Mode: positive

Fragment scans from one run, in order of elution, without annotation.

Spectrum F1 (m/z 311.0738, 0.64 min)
++++ [>50%]: 311.073
++ [4-15%]: 52.001 / 70.065 / 84.081 / 88.047 / 91.890 / 131.062 / 159.173 / 164.921 / 167.963 / 185.043 / 242.021 / 295.364

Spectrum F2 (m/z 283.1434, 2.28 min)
++++ [>50%]: 283.144
++ [4-15%]: 69.070 / 70.065 / 81.070 / 83.086 / 85.065 / 85.944 / 89.060 / 95.928 / 121.065 / 150.091 / 152.003 / 226.121 / 228.833 / 244.724

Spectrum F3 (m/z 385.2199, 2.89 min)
++++ [>50%]: 385.220
++ [4-15%]: 50.033 / 52.987 / 76.083 / 86.096 / 117.009 / 148.944 / 165.139 / 199.065 / 201.119 / 220.062 / 282.991 / 285.683 / 300.774 / 357.000 / 383.672

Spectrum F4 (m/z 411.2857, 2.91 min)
++++ [>50%]: 411.286
++ [4-15%]: 70.065 / 239.176
+ [<4%]: 86.096 / 99.909 / 166.213 / 195.985 / 217.815 / 292.747 / 295.234 / 303.344 / 313.385 / 326.113 / 346.183

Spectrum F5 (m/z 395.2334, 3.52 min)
++++ [>50%]: 395.233
+ [<4%]: 85.051 / 110.950 / 123.117 / 151.076 / 177.140 / 189.974 / 208.097 / 258.152 / 325.113 / 333.197 / 346.952

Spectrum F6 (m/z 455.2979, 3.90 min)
++++ [>50%]: 455.298
++ [4-15%]: 59.050 / 80.930 / 82.090 / 87.013 / 88.987 / 98.136 / 115.076 / 124.165 / 151.076 / 183.940 / 192.819 / 209.200 / 294.140 / 320.299 / 338.397 / 383.296 / 395.277

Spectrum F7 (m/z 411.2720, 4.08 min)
++++ [>50%]: 411.272
++ [4-15%]: 58.029 / 59.050 / 59.887 / 90.977 / 110.091 / 166.196 / 184.128 / 227.140 / 315.884 / 351.252 / 386.302 / 394.294

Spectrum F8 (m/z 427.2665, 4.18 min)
++++ [>50%]: 427.267
++ [4-15%]: 58.955 / 67.055 / 83.086 / 89.932 / 90.977 / 91.890 / 101.060 / 104.953 / 117.878 / 122.137 / 145.971 / 160.912 / 168.121 / 193.881 / 227.009 / 228.202

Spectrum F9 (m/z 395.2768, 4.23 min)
++++ [>50%]: 395.277
++ [4-15%]: 59.050 / 81.070 / 105.070 / 324.148
+ [<4%]: 69.882 / 98.126 / 159.117 / 181.084 / 196.063 / 255.043

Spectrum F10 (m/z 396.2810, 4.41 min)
++++ [>50%]: 396.281
+++ [15-50%]: 101.060 / 128.071 / 195.123
++ [4-15%]: 88.064 / 95.085 / 102.110 / 129.055 / 133.086 / 146.081 / 160.067 / 209.133 / 241.791 / 310.236 / 373.087

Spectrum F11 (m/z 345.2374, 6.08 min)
++++ [>50%]: 345.238
+ [<4%]: 67.055 / 78.978 / 81.070 / 90.977 / 91.889 / 95.086 / 99.044 / 119.086 / 157.060 / 165.091 / 172.027 / 175.054 / 181.045 / 201.164 / 305.266

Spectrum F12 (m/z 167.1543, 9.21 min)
++++ [>50%]: 84.960
+++ [15-50%]: 102.970 / 167.154
++ [4-15%]: 120.981 / 125.986 / 128.020 / 143.997
+ [<4%]: 56.965 / 70.066 / 81.070 / 84.045 / 85.963 / 89.060 / 109.065 / 120.081 / 123.081 / 139.123 / 139.983 / 146.030 / 151.096
